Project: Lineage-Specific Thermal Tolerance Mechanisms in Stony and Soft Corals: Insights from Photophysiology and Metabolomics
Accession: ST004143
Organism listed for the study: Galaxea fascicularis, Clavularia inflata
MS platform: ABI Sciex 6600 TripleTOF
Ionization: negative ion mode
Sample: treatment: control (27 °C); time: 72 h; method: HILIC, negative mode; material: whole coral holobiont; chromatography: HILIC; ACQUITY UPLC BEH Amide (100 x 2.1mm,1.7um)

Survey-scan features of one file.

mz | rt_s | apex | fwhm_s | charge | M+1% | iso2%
1038.843 | 356 | 4.3e3 | 5 | - | - | -
611.438 | 356 | 4.2e3 | 3 | - | - | -
568.976 | 356 | 4.1e3 | 5 | - | - | -
634.999 | 356 | 3.9e3 | 4 | - | - | -
679.971 | 356 | 3.9e3 | 4 | - | - | -
381.008 | 356 | 3.5e3 | 6 | - | - | -
789.882 | 356 | 3.3e3 | 3 | - | - | -
526.964 | 356 | 2.1e3 | 4 | - | - | -
826.913 | 357 | 3.2e4 | 6 | - | - | -
892.884 | 357 | 2.7e4 | 5 | - | - | -
651.936 | 357 | 2.6e4 | 4 | - | - | -
671.932 | 357 | 1.6e4 | 4 | - | - | -
880.906 | 357 | 1.3e4 | 9 | - | - | -
798.905 | 357 | 1.1e4 | 4 | - | - | -
888.920 | 357 | 1.0e4 | 2 | - | - | -
806.916 | 357 | 9.6e3 | 4 | - | - | -
932.875 | 357 | 9.3e3 | 6 | - | - | -
1080.850 | 357 | 9.2e3 | 4 | - | - | -
839.902 | 357 | 9.1e3 | 9 | - | - | -
787.424 | 357 | 6.5e3 | 8 | - | - | -
425.996 | 357 | 3.1e3 | 4 | - | - | -
799.404 | 357 | 2.6e3 | 3 | - | - | -
908.916 | 358 | 3.5e4 | 9 | - | - | -
692.936 | 358 | 3.4e4 | 8 | - | - | -
1056.891 | 358 | 2.9e4 | 8 | - | - | -
618.946 | 358 | 2.3e4 | 6 | - | - | -
753.934 | 358 | 2.3e4 | 8 | - | - | -
557.949 | 358 | 1.8e4 | 6 | - | - | -
577.947 | 358 | 1.7e4 | 4 | - | - | -
610.933 | 358 | 1.6e4 | 4 | - | - | -
933.885 | 358 | 1.0e4 | 4 | - | - | -
693.435 | 358 | 9.8e3 | 8 | - | - | -
682.958 | 358 | 9.3e3 | 7 | - | - | -
775.941 | 358 | 8.3e3 | 7 | - | - | -
1096.883 | 358 | 7.2e3 | 4 | - | - | -
524.967 | 358 | 6.3e3 | 6 | - | - | -
1027.861 | 358 | 5.1e3 | 2 | - | - | -
558.451 | 358 | 4.7e3 | 2 | - | - | -
463.008 | 358 | 4.6e3 | 11 | - | - | -
732.979 | 358 | 3.6e3 | 6 | - | - | -
659.951 | 358 | 3.6e4 | 8 | - | - | -
974.888 | 358 | 3.6e4 | 9 | - | - | -
794.937 | 358 | 2.6e4 | 7 | - | - | -
565.967 | 358 | 2.5e4 | 8 | - | - | -
681.458 | 358 | 2.2e4 | 7 | - | - | -
712.933 | 358 | 1.7e4 | 8 | - | - | -
616.990 | 358 | 1.1e4 | 9 | - | - | -
905.969 | 358 | 9.9e3 | 7 | - | - | -
910.918 | 358 | 9.8e3 | 7 | - | - | -
1116.924 | 358 | 8.8e3 | 2 | - | - | -
1015.891 | 358 | 8.3e3 | 6 | - | - | -
504.971 | 358 | 7.1e3 | 5 | - | - | -
660.453 | 358 | 7.1e3 | 7 | - | - | -
754.436 | 358 | 6.9e3 | 7 | - | - | -
1178.885 | 358 | 5.4e3 | 4 | - | - | -
848.420 | 358 | 3.6e3 | 2 | - | - | -
597.966 | 358 | 2.7e3 | 4 | - | - | -
951.926 | 359 | 3.2e4 | 7 | - | - | -
827.919 | 359 | 2.9e4 | 8 | 1 | 26 | -
816.443 | 359 | 2.5e4 | 6 | - | - | -
835.937 | 359 | 2.1e4 | 7 | - | - | -
494.993 | 359 | 1.8e4 | 9 | - | - | -
594.988 | 359 | 1.3e4 | 7 | - | - | -
156.027 | 359 | 7.6e3 | 9 | - | - | -
1150.867 | 359 | 7.1e3 | 6 | - | - | -
648.046 | 359 | 6.6e3 | 4 | - | - | -
1068.879 | 359 | 5.1e3 | 4 | - | - | -
1076.904 | 359 | 4.9e3 | 4 | - | - | -
782.956 | 359 | 3.2e4 | 6 | 1 | 11 | -
1138.895 | 359 | 3.0e4 | 7 | 1 | 38 | -
990.918 | 359 | 2.8e4 | 9 | - | - | -
329.986 | 359 | 2.4e4 | 11 | 1 | 29 | -
876.936 | 359 | 2.3e4 | 6 | - | - | -
1044.913 | 359 | 1.9e4 | 6 | - | - | -
1061.956 | 359 | 1.8e4 | 2 | 1 | 48 | -
962.909 | 359 | 1.7e4 | 7 | - | - | -
869.425 | 359 | 1.2e4 | 7 | - | - | -
730.471 | 359 | 1.2e4 | 4 | - | - | -
1062.445 | 359 | 1.1e4 | 4 | 2 | 83 | -
929.916 | 359 | 9.0e3 | 5 | - | - | -
816.935 | 359 | 8.9e3 | 6 | - | - | -
511.024 | 359 | 8.8e3 | 7 | - | - | -
771.476 | 359 | 7.7e3 | 5 | - | - | -
828.420 | 359 | 7.5e3 | 7 | - | - | -
922.399 | 359 | 7.4e3 | 4 | - | - | -
900.899 | 359 | 7.2e3 | 4 | - | - | -
320.032 | 359 | 6.2e3 | 6 | - | - | -
1109.873 | 359 | 6.1e3 | 4 | - | - | -
676.989 | 359 | 5.6e3 | 6 | - | - | -
590.005 | 359 | 5.5e3 | 4 | - | - | -
402.035 | 359 | 5.2e3 | 4 | - | - | -
763.460 | 360 | 3.9e4 | 5 | 2 | 137 | -
628.475 | 360 | 2.5e4 | 5 | - | - | -
857.443 | 360 | 2.3e4 | 6 | - | - | -
886.465 | 360 | 2.2e4 | 5 | 2 | 79 | -
673.027 | 360 | 2.1e4 | 6 | - | - | -
775.441 | 360 | 1.8e4 | 7 | - | - | -
951.430 | 360 | 1.5e4 | 6 | - | - | -
1003.917 | 360 | 1.5e4 | 6 | - | - | -
915.483 | 360 | 1.5e4 | 4 | - | - | -
992.430 | 360 | 1.4e4 | 5 | 2 | 102 | -
1074.429 | 360 | 1.4e4 | 5 | 2 | 77 | -
921.907 | 360 | 1.4e4 | 7 | - | - | -
1091.468 | 360 | 1.3e4 | 3 | - | - | -
1154.920 | 360 | 1.3e4 | 7 | - | - | -
1078.985 | 360 | 1.2e4 | 4 | - | - | -
929.928 | 360 | 1.2e4 | 7 | - | - | -
1167.913 | 360 | 1.2e4 | 5 | 2 | 77 | -
304.057 | 360 | 1.1e4 | 7 | - | - | -
811.973 | 360 | 1.0e4 | 4 | - | - | -
742.453 | 360 | 9.7e3 | 4 | 2 | 54 | -
1057.889 | 360 | 8.4e3 | 6 | - | - | -
373.009 | 360 | 8.3e3 | 4 | - | - | -
1004.406 | 360 | 8.3e3 | 6 | 2 | 85 | -
1139.389 | 360 | 7.9e3 | 3 | 2 | 147 | -
795.442 | 360 | 6.3e3 | 7 | - | - | -
566.042 | 360 | 6.2e3 | 6 | - | - | -
1098.391 | 360 | 5.6e3 | 6 | 2 | 97 | -
127.001 | 360 | 3.4e3 | 6 | - | - | -
792.482 | 361 | 3.9e4 | 4 | - | - | -
804.460 | 361 | 3.9e4 | 4 | 2 | 56 | -
845.463 | 361 | 3.6e4 | 5 | - | - | -
722.460 | 361 | 3.1e4 | 6 | 2 | 57 | -
1061.946 | 361 | 2.9e4 | 2 | 1 | 31 | -
1130.962 | 361 | 2.8e4 | 5 | 1 | 88 | 24
898.446 | 361 | 2.7e4 | 4 | 2 | 56 | -
770.973 | 361 | 2.1e4 | 5 | - | - | -
1126.908 | 361 | 2.0e4 | 4 | - | - | -
1085.909 | 361 | 2.0e4 | 5 | 1 | 39 | -
874.482 | 361 | 1.9e4 | 4 | - | - | -
1143.958 | 361 | 1.9e4 | 4 | - | - | -
1102.953 | 361 | 1.8e4 | 4 | - | - | -
823.954 | 361 | 1.8e4 | 5 | - | - | -
1033.430 | 361 | 1.8e4 | 4 | 2 | 177 | -
1003.905 | 361 | 1.6e4 | 6 | 1 | 43 | -
1115.431 | 361 | 1.4e4 | 4 | 2 | 186 | -
903.505 | 361 | 1.3e4 | 4 | - | - | -
640.457 | 361 | 1.2e4 | 8 | - | - | -
1009.469 | 361 | 1.2e4 | 2 | - | - | -
648.471 | 361 | 1.2e4 | 7 | 2 | 45 | -
821.499 | 361 | 1.1e4 | 4 | - | - | -
385.798 | 361 | 1.1e4 | 6 | - | - | -
1144.449 | 361 | 1.0e4 | 3 | - | - | -
1156.435 | 361 | 9.7e3 | 4 | - | - | -
847.919 | 361 | 9.4e3 | 8 | - | - | -
952.927 | 361 | 9.4e3 | 7 | - | - | -
1132.470 | 361 | 9.0e3 | 3 | 2 | 73 | -
864.956 | 361 | 8.8e3 | 6 | - | - | -
537.015 | 361 | 8.6e3 | 4 | - | - | -
447.033 | 361 | 8.2e3 | 10 | - | - | -
1024.995 | 361 | 6.7e3 | 4 | - | - | -
870.928 | 361 | 6.4e3 | 9 | - | - | -
1040.930 | 361 | 6.0e3 | 4 | - | - | -
982.906 | 361 | 5.9e3 | 5 | - | - | -
1064.906 | 361 | 5.6e3 | 6 | - | - | -
291.008 | 361 | 5.4e3 | 7 | - | - | -
410.002 | 361 | 4.7e3 | 9 | - | - | -
754.006 | 361 | 3.8e3 | 5 | - | - | -
710.479 | 361 | 3.6e4 | 5 | 2 | 48 | -
669.477 | 361 | 3.5e4 | 6 | - | - | -
955.984 | 361 | 3.0e4 | 3 | - | - | -
833.477 | 361 | 2.6e4 | 5 | - | - | -
823.966 | 361 | 2.6e4 | 6 | - | - | -
1155.930 | 361 | 2.5e4 | 4 | - | - | -
996.988 | 361 | 2.2e4 | 4 | - | - | -
980.448 | 361 | 2.1e4 | 4 | - | - | -
939.452 | 361 | 2.1e4 | 6 | 2 | 66 | -
140.576 | 361 | 1.6e4 | 9 | - | - | -
1021.453 | 361 | 1.6e4 | 5 | - | - | -
968.467 | 361 | 1.5e4 | 5 | 2 | 101 | -
635.996 | 361 | 1.5e4 | 3 | - | - | -
545.970 | 361 | 1.5e4 | 6 | - | - | -
1184.953 | 361 | 1.3e4 | 3 | - | - | -
587.470 | 361 | 1.3e4 | 6 | - | - | -
1026.000 | 361 | 1.2e4 | 4 | - | - | -
997.487 | 361 | 1.2e4 | 4 | - | - | -
780.500 | 361 | 1.2e4 | 4 | - | - | -
739.500 | 361 | 1.1e4 | 4 | - | - | -
142.996 | 361 | 1.1e4 | 11 | - | - | -
944.505 | 361 | 1.0e4 | 3 | 2 | 72 | -
549.278 | 361 | 9.0e3 | 4 | - | - | -
891.027 | 361 | 8.8e3 | 3 | - | - | -
850.017 | 361 | 8.7e3 | 4 | - | - | -
1050.465 | 361 | 8.0e3 | 4 | 2 | 172 | -
1038.485 | 361 | 7.9e3 | 4 | - | - | -
467.538 | 361 | 7.1e3 | 4 | - | - | -
631.021 | 361 | 6.8e3 | 4 | - | - | -
1197.446 | 361 | 6.8e3 | 3 | - | - | -
918.448 | 361 | 6.5e3 | 3 | - | - | -
1052.940 | 361 | 6.2e3 | 6 | - | - | -
963.406 | 361 | 6.2e3 | 6 | - | - | -
455.013 | 361 | 6.0e3 | 6 | - | - | -
836.440 | 361 | 5.8e3 | 6 | - | - | -
545.013 | 361 | 3.8e3 | 9 | - | - | -
927.469 | 362 | 2.5e4 | 4 | - | - | -
689.473 | 362 | 1.8e4 | 6 | - | - | -
917.942 | 362 | 1.6e4 | 6 | - | - | -
958.941 | 362 | 1.2e4 | 6 | - | - | -
857.940 | 362 | 1.1e4 | 7 | - | - | -
607.467 | 362 | 1.1e4 | 4 | - | - | -
956.488 | 362 | 1.1e4 | 2 | - | - | -
862.509 | 362 | 1.1e4 | 3 | - | - | -
553.991 | 362 | 1.0e4 | 6 | - | - | -
698.498 | 362 | 8.7e3 | 4 | - | - | -
701.453 | 362 | 8.0e3 | 7 | - | - | -
1179.890 | 362 | 8.0e3 | 6 | - | - | -
1127.410 | 362 | 7.3e3 | 4 | - | - | -
888.935 | 362 | 7.1e3 | 4 | - | - | -
524.963 | 362 | 5.5e3 | 3 | - | - | -
222.317 | 362 | 5.2e3 | 7 | - | - | -
877.439 | 362 | 4.9e3 | 6 | - | - | -
772.973 | 362 | 4.1e3 | 4 | - | - | -
761.974 | 362 | 4.1e3 | 7 | - | - | -
746.422 | 362 | 3.9e3 | 9 | - | - | -
1072.924 | 362 | 2.3e4 | 8 | - | - | -
577.944 | 362 | 6.2e3 | 3 | - | - | -
327.999 | 362 | 5.1e3 | 10 | - | - | -
713.437 | 362 | 4.4e3 | 7 | - | - | -
409.682 | 362 | 3.3e3 | 10 | - | - | -
599.958 | 363 | 1.7e4 | 6 | - | - | -
810.875 | 363 | 1.3e4 | 6 | - | - | -
932.881 | 363 | 7.7e3 | 3 | - | - | -
495.054 | 363 | 5.3e3 | 3 | - | - | -
391.070 | 363 | 5.0e3 | 4 | - | - | -
473.073 | 363 | 5.0e3 | 2 | - | - | -
245.997 | 363 | 4.6e3 | 4 | - | - | -
381.008 | 363 | 3.7e3 | 4 | - | - | -
744.909 | 364 | 3.1e4 | 3 | - | - | -
662.907 | 364 | 2.6e4 | 2 | - | - | -
227.065 | 364 | 2.6e4 | 5 | - | - | -
728.877 | 364 | 2.2e4 | 2 | 1 | 28 | -
768.869 | 364 | 7.6e3 | 2 | - | - | -
834.841 | 364 | 7.2e3 | 2 | - | - | -
309.067 | 364 | 4.1e3 | 4 | - | - | -
182.012 | 364 | 3.5e3 | 3 | - | - | -
635.003 | 364 | 3.5e3 | 2 | - | - | -
405.025 | 364 | 2.0e3 | 4 | - | - | -
540.911 | 364 | 3.5e4 | 2 | 1 | 10 | -
646.875 | 364 | 2.0e4 | 2 | - | - | -
580.905 | 364 | 1.9e4 | 3 | - | - | -
670.835 | 364 | 9.7e3 | 3 | - | - | -
686.868 | 364 | 9.4e3 | 3 | - | - | -
249.044 | 364 | 9.2e3 | 3 | - | - | -
413.052 | 364 | 8.4e3 | 4 | - | - | -
752.838 | 364 | 6.7e3 | 2 | - | - | -
776.802 | 364 | 5.5e3 | 3 | - | - | -
661.037 | 364 | 4.1e3 | 2 | - | - | -
601.013 | 364 | 3.8e3 | 2 | - | - | -
710.830 | 364 | 3.7e3 | 2 | - | - | -
874.831 | 364 | 3.3e3 | 2 | - | - | -
579.038 | 364 | 2.7e3 | 3 | - | - | -
338.998 | 364 | 2.1e3 | 4 | - | - | -
458.908 | 365 | 2.9e4 | 3 | - | - | -
564.871 | 365 | 2.0e4 | 3 | - | - | -
498.901 | 365 | 2.0e4 | 4 | - | - | -
482.870 | 365 | 1.9e4 | 3 | - | - | -
164.978 | 365 | 1.8e4 | 5 | - | - | -
588.834 | 365 | 1.5e4 | 3 | - | - | -
604.863 | 365 | 1.0e4 | 3 | - | - | -
628.829 | 365 | 8.4e3 | 3 | - | - | -
930.690 | 365 | 7.1e3 | 2 | - | - | -
882.766 | 365 | 6.3e3 | 2 | - | - | -
331.048 | 365 | 6.2e3 | 5 | - | - | -
694.796 | 365 | 5.6e3 | 2 | - | - | -
734.789 | 365 | 4.0e3 | 2 | - | - | -
1094.693 | 365 | 3.6e3 | 2 | - | - | -
800.763 | 365 | 2.8e3 | 2 | - | - | -
362.962 | 365 | 2.1e3 | 2 | - | - | -
310.934 | 366 | 3.8e4 | 4 | - | - | -
294.903 | 366 | 3.7e4 | 4 | - | - | -
228.931 | 366 | 3.4e4 | 4 | 1 | 2 | -
376.905 | 366 | 3.2e4 | 4 | 1 | 6 | -
400.867 | 366 | 3.0e4 | 3 | 1 | 4 | -
334.896 | 366 | 2.3e4 | 4 | - | - | -
416.898 | 366 | 2.0e4 | 4 | - | - | -
440.859 | 366 | 1.5e4 | 3 | - | - | -
612.794 | 366 | 1.5e4 | 3 | - | - | -
506.830 | 366 | 1.4e4 | 4 | - | - | -
824.724 | 366 | 1.2e4 | 2 | - | - | -
522.863 | 366 | 1.1e4 | 4 | - | - | -
546.821 | 366 | 9.3e3 | 2 | - | - | -
718.759 | 366 | 7.1e3 | 3 | - | - | -
840.756 | 366 | 5.2e3 | 3 | - | - | -
652.788 | 366 | 4.9e3 | 3 | - | - | -
371.040 | 366 | 4.3e3 | 4 | - | - | -
437.011 | 366 | 4.2e3 | 4 | - | - | -
460.972 | 366 | 3.0e3 | 4 | - | - | -
367.883 | 366 | 2.9e3 | 2 | - | - | -
988.732 | 366 | 2.9e3 | 3 | - | - | -
477.003 | 366 | 2.8e3 | 3 | - | - | -
758.751 | 366 | 2.7e3 | 2 | - | - | -
176.983 | 366 | 2.5e3 | 5 | - | - | -
273.007 | 366 | 9.3e3 | 6 | 1 | 6 | -
289.039 | 366 | 5.4e3 | 4 | - | - | -
355.010 | 366 | 5.2e3 | 4 | - | - | -
378.882 | 366 | 4.1e3 | 3 | - | - | -
272.920 | 366 | 3.9e3 | 5 | - | - | -
347.883 | 366 | 3.6e3 | 3 | - | - | -
354.921 | 366 | 2.9e3 | 3 | - | - | -
484.934 | 366 | 2.7e3 | 4 | - | - | -
500.966 | 366 | 2.6e3 | 4 | - | - | -
566.938 | 366 | 2.3e3 | 4 | - | - | -
162.960 | 366 | 2.3e3 | 5 | - | - | -
322.966 | 366 | 1.9e3 | 5 | - | - | -
167.043 | 367 | 3.0e4 | 8 | 1 | 7 | -
122.967 | 367 | 9.7e3 | 6 | - | - | -
273.008 | 367 | 8.3e3 | 6 | 1 | 7 | -
313.000 | 367 | 5.2e3 | 4 | - | - | -
378.971 | 367 | 4.4e3 | 4 | - | - | -
395.003 | 367 | 3.9e3 | 4 | - | - | -
240.964 | 367 | 3.2e3 | 6 | - | - | -
100.985 | 367 | 3.0e3 | 8 | - | - | -
418.963 | 367 | 2.9e3 | 4 | - | - | -
207.036 | 367 | 8.0e3 | 6 | - | - | -
198.954 | 367 | 2.3e3 | 8 | - | - | -
356.904 | 367 | 2.0e3 | 3 | - | - | -
264.925 | 368 | 2.0e3 | 5 | - | - | -
222.915 | 368 | 2.0e3 | 9 | - | - | -
127.051 | 369 | 1.7e4 | 13 | 1 | 6 | -
109.040 | 369 | 2.9e3 | 12 | - | - | -
865.293 | 369 | 2.3e4 | 4 | 1 | 38 | 13
719.225 | 369 | 2.1e4 | 4 | 1 | 33 | 8
230.039 | 369 | 1.1e4 | 13 | 1 | 10 | -
782.220 | 369 | 9.5e3 | 3 | 1 | 35 | 9
779.245 | 369 | 5.2e3 | 3 | 1 | 32 | -
641.361 | 369 | 2.5e3 | 5 | 1 | 44 | -
199.021 | 369 | 2.1e3 | 3 | - | - | -
177.039 | 369 | 2.0e3 | 3 | - | - | -
117.019 | 370 | 2.9e3 | 3 | - | - | -
388.074 | 370 | 2.8e3 | 4 | - | - | -
851.275 | 370 | 2.0e3 | 4 | - | - | -
590.295 | 371 | 2.7e3 | 4 | 1 | 39 | -
203.103 | 371 | 4.6e3 | 10 | - | - | -
275.124 | 372 | 2.6e3 | 3 | - | - | -
244.166 | 373 | 4.7e3 | 7 | 1 | 11 | -
202.071 | 373 | 3.6e3 | 5 | 1 | 11 | -
313.112 | 373 | 2.4e4 | 10 | 1 | 14 | -
272.085 | 373 | 3.3e3 | 9 | - | - | -
310.149 | 374 | 1.0e4 | 4 | 1 | 13 | -
236.113 | 374 | 8.2e3 | 4 | 1 | 11 | -
165.039 | 374 | 5.2e3 | 4 | - | - | -
312.128 | 374 | 4.6e3 | 5 | - | - | -
258.145 | 374 | 3.5e3 | 4 | - | - | -
614.352 | 374 | 2.4e3 | 5 | 1 | 31 | -
104.035 | 374 | 2.2e3 | 18 | - | - | -
173.056 | 375 | 5.5e3 | 4 | - | - | -
250.135 | 375 | 4.2e3 | 3 | - | - | -
299.096 | 376 | 1.3e4 | 7 | 1 | 13 | -
446.150 | 376 | 4.3e3 | 8 | 1 | 16 | -
113.035 | 376 | 2.5e3 | 20 | - | - | -
285.079 | 376 | 2.5e3 | 9 | - | - | -
242.079 | 378 | 5.5e3 | 4 | - | - | -
316.116 | 378 | 5.1e3 | 5 | - | - | -
171.006 | 378 | 4.6e3 | 4 | - | - | -
512.208 | 378 | 2.7e3 | 3 | 1 | 24 | -
318.095 | 378 | 2.2e3 | 4 | - | - | -
598.318 | 378 | 2.0e3 | 4 | - | - | -
362.130 | 378 | 1.9e3 | 4 | - | - | -
488.179 | 378 | 1.3e4 | 6 | - | - | -
404.103 | 380 | 3.2e4 | 6 | 1 | 15 | 3
473.160 | 380 | 2.3e4 | 8 | 1 | 17 | 4
267.011 | 380 | 1.6e4 | 13 | 1 | 9 | 11
341.108 | 380 | 1.3e4 | 10 | 1 | 11 | 4
161.045 | 380 | 7.7e3 | 10 | 1 | 5 | -
268.013 | 380 | 2.0e3 | 8 | - | - | -
529.154 | 380 | 2.0e3 | 3 | - | - | -
377.084 | 380 | 2.7e3 | 5 | - | - | -
314.097 | 380 | 2.3e3 | 5 | - | - | -
168.027 | 381 | 5.7e3 | 6 | - | - | -
146.045 | 381 | 3.9e4 | 5 | 1 | 7 | -
128.035 | 381 | 1.2e4 | 6 | 1 | 6 | -
102.056 | 381 | 5.8e3 | 5 | - | - | -
556.162 | 381 | 5.5e3 | 3 | - | - | -
214.048 | 382 | 1.2e4 | 3 | 1 | 5 | -
241.011 | 382 | 1.1e4 | 3 | 1 | 6 | -
353.078 | 382 | 4.3e3 | 7 | 1 | 14 | -
600.334 | 382 | 2.0e3 | 10 | - | - | -
179.056 | 383 | 2.6e4 | 7 | 1 | 7 | -
239.076 | 383 | 1.5e4 | 5 | 1 | 11 | -
131.046 | 383 | 8.5e3 | 16 | 1 | 7 | -
542.328 | 383 | 2.0e3 | 5 | - | - | -
280.103 | 384 | 1.4e4 | 3 | 1 | 12 | -
473.270 | 384 | 1.9e3 | 6 | - | - | -
383.106 | 384 | 2.1e3 | 23 | - | - | -
302.084 | 384 | 1.9e3 | 3 | - | - | -
444.174 | 385 | 2.5e3 | 3 | - | - | -
617.306 | 385 | 2.4e4 | 4 | 1 | 35 | 11
287.124 | 386 | 1.4e4 | 4 | 1 | 14 | -
331.114 | 386 | 1.3e4 | 4 | 1 | 16 | -
269.114 | 386 | 4.0e3 | 2 | - | - | -
430.230 | 386 | 2.6e3 | 2 | - | - | -
256.093 | 386 | 2.2e3 | 3 | - | - | -
341.108 | 387 | 4.8e3 | 4 | - | - | -
401.128 | 387 | 4.3e3 | 3 | - | - | -
132.030 | 389 | 1.1e4 | 9 | - | - | -
1039.495 | 389 | 3.1e3 | 2 | - | - | -
273.038 | 389 | 2.8e3 | 3 | - | - | -
711.402 | 390 | 2.3e3 | 4 | 1 | 33 | -
372.224 | 390 | 5.5e3 | 7 | - | - | -
529.272 | 391 | 3.6e3 | 3 | 1 | 31 | -
